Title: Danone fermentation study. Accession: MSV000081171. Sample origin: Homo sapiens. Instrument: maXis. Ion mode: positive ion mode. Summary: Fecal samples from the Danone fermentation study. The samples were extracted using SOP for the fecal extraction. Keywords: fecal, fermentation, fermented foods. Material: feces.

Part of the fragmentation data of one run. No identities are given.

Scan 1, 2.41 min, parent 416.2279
123.114 24
145.049 10
149.064 25
159.065 12
177.109 10
194.114 8
202.105 25
205.019 20
216.122 23
223.037 14
241.023 12
265.041 8
267.085 12
392.037 9
410.214 9
414.165 19
414.227 9
416.232 100

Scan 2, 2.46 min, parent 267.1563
86.097 2
139.075 3
144.048 2
161.098 4
181.039 2
191.067 3
197.111 2
214.124 3
215.024 3
221.100 2
231.143 3
233.167 2
239.280 4
241.039 5
249.109 4
249.146 4
256.138 3
267.156 100

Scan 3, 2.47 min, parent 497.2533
151.073 6
179.001 6
183.027 7
195.107 6
202.071 6
231.054 7
247.032 6
253.149 12
271.085 6
323.076 6
325.175 7
337.102 9
365.141 11
373.126 6
402.006 6
479.249 10
495.245 12
497.255 100

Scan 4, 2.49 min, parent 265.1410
105.068 6
149.059 8
149.105 7
150.060 9
177.059 6
183.084 6
187.008 6
192.915 6
193.076 7
202.125 7
204.047 8
207.097 43
223.033 6
232.105 10
249.124 8
250.148 6
259.089 8
265.138 100

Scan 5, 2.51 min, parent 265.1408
95.087 5
105.034 12
123.082 7
124.950 5
125.059 5
147.105 5
149.059 4
177.141 5
178.090 6
207.101 71
208.101 5
215.022 8
215.759 4
241.055 5
247.093 6
249.111 10
249.152 5
265.139 100

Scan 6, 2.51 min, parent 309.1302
106.996 11
133.101 9
144.180 11
148.118 10
154.081 9
162.047 10
163.092 8
167.078 8
206.985 8
221.072 9
225.988 8
234.087 32
261.112 8
262.159 9
302.103 8
307.052 11
307.164 15
309.129 100

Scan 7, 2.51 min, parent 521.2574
95.009 10
137.066 9
149.059 17
207.092 9
233.076 9
267.076 10
267.154 20
277.117 10
286.073 11
337.099 35
338.105 12
361.044 10
430.156 12
498.485 17
507.504 13
508.008 23
518.240 10
521.260 100

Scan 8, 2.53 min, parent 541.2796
196.070 6
206.049 6
220.118 7
225.106 7
247.937 7
267.124 6
267.156 14
319.936 6
371.078 8
405.047 6
467.134 6
498.496 18
498.750 7
507.499 12
508.010 8
514.361 7
523.268 34
541.287 100

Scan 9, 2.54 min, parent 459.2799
87.040 4
89.059 50
131.069 7
133.085 100
134.089 5
163.054 4
177.111 41
224.037 4
265.164 9
267.165 5
289.145 4
297.095 4
297.253 5
320.115 5
376.329 5
415.263 5
441.121 4
459.284 88

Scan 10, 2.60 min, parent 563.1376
181.089 17
199.100 16
217.056 24
218.063 17
249.114 22
251.125 20
259.073 16
285.074 24
300.120 16
305.081 16
335.187 15
337.104 81
338.116 31
468.117 17
494.743 17
543.302 34
560.324 46
563.142 100

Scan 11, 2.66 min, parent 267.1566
119.084 6
138.038 4
153.063 4
189.092 3
191.936 4
203.109 3
205.110 5
215.023 7
229.115 3
233.083 5
237.110 5
243.066 4
246.114 5
249.110 16
250.119 7
251.169 5
265.128 7
267.159 100

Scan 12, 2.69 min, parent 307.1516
111.050 9
127.076 9
137.098 9
145.048 10
151.945 8
197.006 9
200.140 8
203.064 8
213.059 15
223.144 9
229.186 8
235.094 10
241.079 9
245.050 10
249.112 9
265.072 8
305.135 16
307.152 100

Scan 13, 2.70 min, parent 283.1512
81.029 7
112.083 11
123.041 68
124.049 27
125.057 9
156.013 9
167.066 28
180.076 10
195.101 14
215.024 14
225.109 9
251.125 21
252.129 8
265.103 7
265.144 13
267.084 7
270.057 8
283.149 100

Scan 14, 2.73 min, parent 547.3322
89.060 65
90.064 7
113.049 7
133.087 91
175.090 8
177.109 46
178.112 6
219.120 13
221.139 12
239.151 9
275.091 8
283.178 13
309.189 14
337.102 51
338.107 13
365.144 8
371.210 6
547.328 100

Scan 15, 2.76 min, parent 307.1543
93.061 10
107.051 9
111.113 11
114.060 9
138.086 10
144.052 11
164.071 33
166.045 9
167.064 17
177.010 10
215.019 15
215.153 9
220.136 10
253.239 12
282.064 13
292.210 11
305.134 11
307.151 100

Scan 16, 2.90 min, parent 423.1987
116.070 9
147.047 8
151.079 10
155.059 8
158.071 9
163.075 18
167.069 100
193.086 19
219.097 11
235.125 8
237.108 13
311.130 8
316.127 8
338.126 8
355.151 20
387.180 35
405.198 11
423.201 18

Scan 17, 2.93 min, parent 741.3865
76.010 10
151.025 7
155.072 6
229.092 6
258.120 8
273.216 6
308.155 8
339.103 7
365.703 7
397.188 7
399.244 6
425.152 7
469.135 6
482.978 6
491.119 6
518.177 7
739.299 8
741.390 100

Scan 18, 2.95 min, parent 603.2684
209.049 2
227.060 13
245.070 31
246.072 4
263.080 40
264.082 4
265.137 1
281.090 1
291.122 1
365.143 1
415.165 100
416.167 25
417.169 5
419.160 3
433.171 4
475.227 1

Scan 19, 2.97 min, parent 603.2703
127.078 5
227.057 12
245.071 30
259.098 7
263.083 53
267.099 5
291.119 5
337.102 11
338.111 6
348.063 5
365.135 12
415.163 100
416.167 19
417.173 8
433.173 7
487.087 6
569.213 9
600.282 5

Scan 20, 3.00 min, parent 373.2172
89.058 66
123.082 10
133.086 33
135.119 11
144.077 42
149.059 21
166.091 40
175.103 10
175.146 14
177.112 36
188.102 22
193.162 16
194.168 14
210.119 11
211.169 100
221.140 12
241.144 10
299.118 11

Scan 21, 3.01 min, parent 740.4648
89.060 60
133.085 55
137.060 10
177.114 16
232.069 27
248.244 11
337.105 15
350.947 11
353.866 11
429.155 86
430.148 12
431.164 10
433.207 10
454.074 8
589.306 9
723.370 9
723.462 19
740.457 100

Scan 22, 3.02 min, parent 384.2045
84.081 6
89.059 7
99.044 4
133.086 8
177.111 8
197.086 7
207.246 6
222.114 5
231.034 6
258.140 12
259.140 9
260.146 4
283.085 6
360.956 5
373.221 5
373.710 6
382.193 10
384.205 100

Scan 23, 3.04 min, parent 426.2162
118.860 9
145.056 8
183.007 8
186.085 8
202.111 9
217.050 10
232.083 9
235.142 10
274.132 9
279.115 11
291.162 9
298.838 9
313.997 11
415.715 9
418.701 9
420.224 8
424.190 10
426.217 100

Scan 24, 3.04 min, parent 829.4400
263.915 12
326.149 11
337.110 16
412.240 11
428.018 10
466.138 10
470.577 11
474.986 15
490.172 11
496.222 13
517.105 17
518.132 15
521.094 15
538.088 12
674.721 11
763.197 11
825.976 11
829.445 100

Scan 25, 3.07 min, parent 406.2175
89.059 16
90.064 5
116.069 4
117.054 4
133.087 11
166.090 8
177.114 6
188.105 4
227.072 3
329.772 4
367.201 4
373.212 6
395.231 10
395.728 9
403.206 4
403.705 9
404.207 9
406.217 100

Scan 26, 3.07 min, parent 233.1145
94.074 4
98.984 4
125.090 4
133.026 3
145.009 3
154.941 3
168.926 3
173.041 4
184.948 3
186.984 3
187.066 3
197.014 4
209.038 5
215.066 5
221.056 8
221.117 5
222.060 4
233.113 100

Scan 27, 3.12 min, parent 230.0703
77.039 1
95.048 2
105.034 53
106.037 7
149.059 11
150.062 13
160.990 4
163.027 6
179.002 9
181.038 6
197.012 19
198.018 2
207.053 5
212.100 4
215.022 26
216.023 2
225.064 6
230.070 100

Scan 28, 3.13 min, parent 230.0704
77.039 3
95.048 2
105.033 55
106.038 6
149.060 19
150.063 12
160.990 5
163.029 7
179.001 8
181.037 7
197.013 23
198.014 3
207.054 7
212.101 4
215.022 36
216.024 2
225.063 6
230.070 100

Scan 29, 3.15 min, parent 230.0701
95.048 2
105.034 48
106.036 5
145.017 2
149.060 15
150.063 14
160.992 5
163.027 4
179.002 10
181.040 5
197.012 20
198.015 3
207.055 4
212.099 3
215.022 31
216.024 3
225.064 4
230.070 100

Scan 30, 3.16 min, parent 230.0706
77.038 2
105.033 41
106.037 3
145.019 1
149.059 10
150.062 9
160.991 3
163.027 4
179.000 6
181.038 5
197.011 9
207.053 3
208.063 1
212.098 3
215.022 13
216.028 1
225.064 4
230.070 100

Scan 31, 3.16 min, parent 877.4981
89.065 1
171.060 2
252.163 2
259.013 1
261.042 1
391.106 2
410.086 1
514.542 2
534.901 1
618.489 1
670.215 1
672.184 1
701.026 1
762.312 1
782.301 2
873.464 2
873.561 2
877.501 100

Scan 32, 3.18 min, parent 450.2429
89.060 16
133.088 7
144.080 10
149.056 12
177.105 9
225.161 8
233.081 8
236.096 7
242.099 6
255.146 7
285.070 7
313.110 7
347.144 8
370.060 7
439.751 7
447.227 10
447.730 17
450.242 100

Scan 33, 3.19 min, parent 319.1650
123.043 15
124.075 9
138.093 13
148.076 97
149.083 18
151.062 9
166.085 100
168.090 13
176.069 18
178.090 13
194.083 94
259.144 15
273.161 52
283.149 9
291.172 30
301.157 98
302.154 22
319.162 58

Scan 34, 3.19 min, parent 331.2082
86.064 2
105.032 6
119.084 2
130.115 2
137.061 3
149.060 79
150.063 5
197.012 4
222.847 2
226.104 5
230.076 3
285.061 2
294.186 2
300.921 2
313.147 3
329.149 4
329.192 6
331.208 100

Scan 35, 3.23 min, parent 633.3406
133.085 9
177.117 10
193.002 9
215.023 9
249.046 8
276.009 7
283.175 8
305.161 9
415.216 8
423.130 18
437.241 8
622.353 17
622.844 9
630.328 33
630.373 8
630.827 27
631.331 8
633.342 100

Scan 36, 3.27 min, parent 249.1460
83.084 9
105.033 5
109.100 6
141.059 5
149.059 6
157.063 5
166.102 6
185.046 8
189.072 13
190.990 5
194.094 4
195.136 6
215.026 7
221.079 4
234.037 4
236.120 5
239.733 5
249.145 100

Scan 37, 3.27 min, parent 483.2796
89.058 62
133.084 100
155.111 12
166.089 36
177.111 21
188.103 32
197.015 15
210.118 41
223.108 14
233.073 19
235.092 12
252.083 10
276.171 15
285.068 12
350.157 10
358.171 12
364.102 12
481.147 16

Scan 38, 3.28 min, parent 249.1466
83.082 7
117.094 8
119.087 5
129.043 5
131.007 7
160.990 5
169.122 6
179.003 6
189.125 5
215.024 10
218.089 6
221.072 9
238.070 5
241.063 6
241.114 7
244.086 9
247.078 5
249.146 100

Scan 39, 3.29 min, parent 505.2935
89.059 100
121.068 12
133.085 81
134.085 11
144.075 11
166.092 28
177.111 22
178.084 9
188.109 16
199.126 19
210.117 22
221.135 14
232.130 25
265.169 11
276.154 14
337.106 12
397.235 11
494.805 11

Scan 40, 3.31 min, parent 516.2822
80.058 7
89.060 14
105.034 8
133.087 14
175.154 13
177.113 15
193.156 12
211.169 55
221.139 7
233.076 12
254.137 8
285.067 12
505.295 16
513.289 10
513.777 13
513.806 13
514.278 9
516.280 100

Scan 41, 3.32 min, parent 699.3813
89.057 6
133.087 12
177.112 8
208.100 5
230.115 5
305.158 5
321.179 5
349.185 4
437.231 4
525.287 5
527.595 6
688.386 14
688.893 6
689.401 7
696.375 22
696.877 21
697.385 12
699.379 100

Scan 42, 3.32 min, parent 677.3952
89.058 29
133.084 37
178.119 8
181.052 8
233.080 8
235.067 7
337.106 35
338.106 17
365.137 100
366.139 31
367.201 7
377.143 9
383.153 6
391.089 8
666.369 18
666.877 13
674.356 18
675.382 8

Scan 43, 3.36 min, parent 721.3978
89.060 12
133.084 18
167.886 5
177.110 6
181.049 12
331.171 5
337.104 8
344.105 5
437.231 8
481.268 5
577.309 5
710.412 21
710.903 11
711.402 12
718.391 29
718.910 29
719.415 13
721.392 100

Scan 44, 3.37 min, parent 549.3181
89.060 16
133.085 24
134.086 3
166.089 8
177.112 7
199.125 4
210.117 5
221.140 5
232.127 3
233.079 16
254.147 4
265.167 3
337.105 100
338.108 21
339.110 4
353.224 3
546.822 4
549.325 5

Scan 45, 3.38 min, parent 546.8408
89.060 10
133.087 7
166.089 4
177.110 5
188.102 3
221.136 3
232.131 2
233.079 14
233.118 2
234.084 3
265.162 2
335.184 2
337.043 3
337.104 100
338.108 20
339.110 3
368.176 2
544.303 4

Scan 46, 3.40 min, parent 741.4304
89.065 23
133.084 100
175.073 24
193.128 25
199.097 30
305.135 29
305.158 29
337.099 26
338.129 21
481.260 38
525.313 22
569.304 33
721.426 30
730.932 29
732.423 72
732.921 40
733.923 22
741.436 63

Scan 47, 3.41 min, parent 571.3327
89.059 68
124.081 24
133.061 15
133.087 100
144.078 35
166.089 43
177.111 34
188.100 26
210.118 23
221.143 31
231.162 13
232.129 41
254.140 23
265.166 15
365.101 15
365.134 47
569.353 15
571.336 20

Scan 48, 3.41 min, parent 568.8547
89.059 52
117.093 10
133.085 100
143.834 10
146.089 13
154.845 10
166.093 23
177.111 32
178.108 10
188.104 26
209.109 11
211.074 11
232.128 41
249.145 12
254.140 27
507.170 10
567.287 12
567.312 13

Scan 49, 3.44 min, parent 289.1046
93.065 6
105.036 12
109.107 9
140.002 4
156.078 5
166.052 4
166.085 26
176.959 4
211.073 6
213.131 6
215.023 5
229.142 5
264.917 8
267.032 6
271.155 7
273.190 6
276.013 6
289.103 100

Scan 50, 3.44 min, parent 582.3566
80.056 18
89.059 93
102.069 20
124.079 13
133.086 100
155.099 10
177.113 67
199.126 21
208.129 11
221.137 17
223.137 9
243.152 36
265.159 17
267.150 17
337.105 45
579.313 12
579.820 11
580.356 11

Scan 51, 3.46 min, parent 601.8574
89.059 20
133.086 100
188.109 20
243.149 17
261.101 20
276.158 16
287.142 13
289.101 37
298.173 14
310.088 14
337.104 31
407.056 19
437.164 15
475.561 15
538.788 14
593.344 15
594.346 17
599.384 14

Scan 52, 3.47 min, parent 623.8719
89.061 24
133.087 61
144.075 24
192.927 10
205.045 10
245.928 9
245.945 10
337.102 12
338.114 9
344.171 33
423.995 10
468.251 19
521.757 15
615.364 22
615.863 15
616.366 28
622.028 37
623.874 100

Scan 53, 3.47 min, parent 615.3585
89.059 94
133.085 100
144.074 20
177.110 25
188.105 30
210.122 31
221.140 26
232.127 43
265.162 26
276.157 19
315.169 19
491.206 18
491.241 17
492.243 22
612.322 19
613.177 15
613.309 22
613.383 26

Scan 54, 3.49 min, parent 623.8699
89.059 46
133.084 51
144.072 37
166.094 28
177.108 27
199.096 22
285.131 23
309.173 38
337.110 22
344.168 33
468.247 47
469.247 29
550.155 22
593.340 43
615.362 27
615.855 40
622.026 100
623.867 62

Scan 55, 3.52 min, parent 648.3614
89.060 3
131.072 2
149.059 2
218.099 1
232.129 3
315.112 2
335.178 2
337.104 100
338.108 18
361.140 2
385.117 2
571.162 2
631.773 1
637.359 1
638.903 1
645.877 7
646.391 4
648.368 24

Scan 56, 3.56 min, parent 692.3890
83.050 10
133.086 11
135.111 11
145.023 10
230.007 11
338.106 9
351.221 12
365.142 10
375.176 11
391.140 10
455.514 10
457.119 9
486.272 9
679.309 10
689.376 13
689.910 45
690.409 22
692.390 100

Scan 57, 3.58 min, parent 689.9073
89.062 100
177.111 39
179.001 26
221.138 33
267.916 24
290.146 24
337.101 25
348.206 31
365.065 24
365.139 24
377.199 28
379.170 23
437.206 27
444.130 26
497.158 31
681.497 24
687.386 39
688.358 28

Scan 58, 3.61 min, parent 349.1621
79.057 4
149.063 4
149.094 4
151.100 5
157.064 4
180.007 5
222.119 5
231.072 4
235.113 5
242.103 4
258.067 4
267.048 4
268.159 4
276.208 4
301.137 5
345.196 4
347.188 5
349.162 100

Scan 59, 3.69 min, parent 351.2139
120.079 2
124.046 2
126.093 2
151.113 2
167.011 2
213.187 3
241.053 2
252.016 2
284.916 2
285.065 2
311.024 2
318.195 2
331.233 2
333.200 2
349.128 2
349.161 5
349.203 9
351.214 100

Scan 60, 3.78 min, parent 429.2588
85.064 8
165.091 13
171.198 10
193.018 11
227.064 13
302.208 11
308.027 12
313.668 9
336.712 8
360.139 10
365.095 8
384.671 9
389.143 8
393.220 9
408.654 8
413.080 13
427.250 20
429.257 100
